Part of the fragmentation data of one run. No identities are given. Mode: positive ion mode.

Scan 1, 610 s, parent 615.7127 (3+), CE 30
++++ (over 50%): 133.0859. +++ (20 to 50%): 177.1121,221.1386,615.7145. ++ (5 to 20%): 131.0702,155.0991,199.1254,229.6517,604.0348,604.3672.

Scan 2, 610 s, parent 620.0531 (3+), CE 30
++++ (over 50%): 133.0859,177.1121. +++ (20 to 50%): 221.1386. ++ (5 to 20%): 155.0991,199.1253,229.6517,243.1518,251.6647,265.1648,283.1750.

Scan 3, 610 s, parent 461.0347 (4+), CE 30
++++ (over 50%): 133.0858,177.1121. +++ (20 to 50%): 199.1252,221.1384. ++ (5 to 20%): 146.0938,155.0991,164.1044,193.0497,243.1516,265.1645.

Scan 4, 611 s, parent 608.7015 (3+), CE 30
++++ (over 50%): 133.0859,177.1122. +++ (20 to 50%): 155.0992,199.1253,221.1386. ++ (5 to 20%): 146.0938,168.1069,180.1020,243.1517,303.1705.

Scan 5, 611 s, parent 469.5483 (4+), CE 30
++++ (over 50%): 133.0859,177.1122. +++ (20 to 50%): 199.1254,221.1386,243.1517. ++ (5 to 20%): 146.0938,155.0990,229.6517,265.1645,345.1442.

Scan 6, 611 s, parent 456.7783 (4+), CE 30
++++ (over 50%): 133.0860,177.1122. +++ (20 to 50%): 155.0992,199.1254,221.1387. ++ (5 to 20%): 146.0939,164.1048,168.1069,243.1521,283.1756.

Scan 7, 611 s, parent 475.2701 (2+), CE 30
++++ (over 50%): 89.0598,193.0496,237.0759. +++ (20 to 50%): 133.0859,149.0235. ++ (5 to 20%): 73.0289,87.0442,110.0362,177.1122,194.0530.

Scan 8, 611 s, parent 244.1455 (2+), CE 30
++++ (over 50%): 85.0286,88.0394,162.1125. +++ (20 to 50%): 55.0549,60.0814,69.0704,81.0702,107.0492,155.6043. ++ (5 to 20%): 144.5670.

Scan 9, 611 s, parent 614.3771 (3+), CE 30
++++ (over 50%): 133.0859,177.1122. +++ (20 to 50%): 199.1253,221.1386. ++ (5 to 20%): 131.0703,146.0937,155.0990,229.6522,243.1517,265.1645.

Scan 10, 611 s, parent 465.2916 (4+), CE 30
++++ (over 50%): 133.0860,177.1123. +++ (20 to 50%): 199.1252,221.1387. ++ (5 to 20%): 146.0941,155.0991,193.0500,237.0760,243.1514,265.1645.

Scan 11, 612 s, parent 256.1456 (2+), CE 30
++++ (over 50%): 85.0286. +++ (20 to 50%): 60.0814,88.0394,95.0855,162.1126,167.6044,174.6123. ++ (5 to 20%): 67.0548,79.0546,93.0699.

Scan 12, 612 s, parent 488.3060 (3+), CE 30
++++ (over 50%): 133.0859. +++ (20 to 50%): 177.1121,221.1387. ++ (5 to 20%): 102.0676,193.0496,199.1253,205.1073,243.1517,467.6246,467.9583.

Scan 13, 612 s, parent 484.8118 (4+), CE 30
++++ (over 50%): 177.1121,221.1385. +++ (20 to 50%): 155.0991,199.1253,243.1517. ++ (5 to 20%): 146.0938,229.6519,251.6648,265.1646,285.5159.

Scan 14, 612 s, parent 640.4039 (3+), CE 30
++++ (over 50%): 133.0858,177.1121. +++ (20 to 50%): 221.1385,634.7292,635.0635,640.4046. ++ (5 to 20%): 199.1251,229.6517,251.6646,635.3971.

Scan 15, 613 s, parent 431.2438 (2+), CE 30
++++ (over 50%): 110.0362. +++ (20 to 50%): 89.0597,133.0859,193.0495,281.1019,317.1597. ++ (5 to 20%): 237.0760,295.1466,325.1281,369.1543.

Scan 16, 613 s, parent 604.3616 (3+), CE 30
++++ (over 50%): 133.0858,177.1121. +++ (20 to 50%): 221.1384. ++ (5 to 20%): 131.0702,155.0994,180.1019,199.1252,243.1517,301.1547,315.1339.

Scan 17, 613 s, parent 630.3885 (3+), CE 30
++++ (over 50%): 133.0858,177.1121. +++ (20 to 50%): 221.1385,630.3907. ++ (5 to 20%): 131.0703,199.1252,229.6517,243.1512,618.7097,619.0441.

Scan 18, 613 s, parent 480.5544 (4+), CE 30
++++ (over 50%): 133.0858,177.1121. +++ (20 to 50%): 199.1253,221.1386. ++ (5 to 20%): 146.0937,155.0990,229.6520,243.1517,251.6646,265.1648.

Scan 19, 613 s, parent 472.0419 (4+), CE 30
++++ (over 50%): 133.0858,177.1121. +++ (20 to 50%): 199.1252,221.1385. ++ (5 to 20%): 146.0936,155.0990,164.1044,243.1515,265.1647,283.1750.

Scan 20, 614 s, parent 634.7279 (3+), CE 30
++++ (over 50%): 133.0858,177.1121. +++ (20 to 50%): 221.1385. ++ (5 to 20%): 155.0990,199.1252,229.6517,243.1515,251.6650,265.1647,273.6778.

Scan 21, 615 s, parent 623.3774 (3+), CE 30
++++ (over 50%): 133.0859,177.1121. +++ (20 to 50%): 199.1253,221.1385. ++ (5 to 20%): 131.0700,146.0939,155.0989,243.1521,265.1649,283.1750.

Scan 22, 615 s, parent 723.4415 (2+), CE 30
++++ (over 50%): 133.0858,723.4426. +++ (20 to 50%): 177.1120. ++ (5 to 20%): 117.0546,205.1070,221.1388,251.6642,700.9335,714.9303,715.4288.

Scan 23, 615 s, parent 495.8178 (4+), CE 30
++++ (over 50%): 177.1121,221.1386. +++ (20 to 50%): 155.0990,193.0496,199.1252,229.6518,237.0759,243.1518. ++ (5 to 20%): 251.6649,265.1642.

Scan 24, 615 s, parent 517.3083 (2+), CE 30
++++ (over 50%): 73.0288. +++ (20 to 50%): 89.0597,133.0858,517.3087. ++ (5 to 20%): 87.0441,177.1122,205.1071,480.8006. + (up to 5%): 243.6497.

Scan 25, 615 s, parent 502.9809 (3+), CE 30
++++ (over 50%): 133.0858. +++ (20 to 50%): 177.1121,221.1383. ++ (5 to 20%): 124.0807,155.0988,199.1252,205.1071,229.6520,243.1516,482.2989.

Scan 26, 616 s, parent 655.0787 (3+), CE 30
++++ (over 50%): 177.1121,221.1385,649.4044,649.7390,655.0798. +++ (20 to 50%): 199.1252,229.6521,243.1515,251.6646,273.6779.

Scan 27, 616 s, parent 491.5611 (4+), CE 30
++++ (over 50%): 177.1122,221.1386. +++ (20 to 50%): 155.0991,199.1254,243.1517. ++ (5 to 20%): 146.0938,229.6519,251.6645,265.1648,283.1756.

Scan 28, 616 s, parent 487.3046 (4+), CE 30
++++ (over 50%): 177.1122,221.1386. +++ (20 to 50%): 155.0992,199.1254,243.1517,265.1645. ++ (5 to 20%): 146.0938,168.1069,229.6519,251.6647.

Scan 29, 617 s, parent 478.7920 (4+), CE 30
++++ (over 50%): 133.0859,177.1122. +++ (20 to 50%): 199.1253,221.1387. ++ (5 to 20%): 146.0938,155.0992,168.1070,193.0494,243.1515,283.1752.

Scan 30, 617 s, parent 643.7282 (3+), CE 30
++++ (over 50%): 133.0858,177.1121. +++ (20 to 50%): 199.1253,221.1386. ++ (5 to 20%): 146.0935,155.0991,229.6520,243.1516,265.1645,283.1756.

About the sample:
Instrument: Thermo Scientific Q Exactive Plus
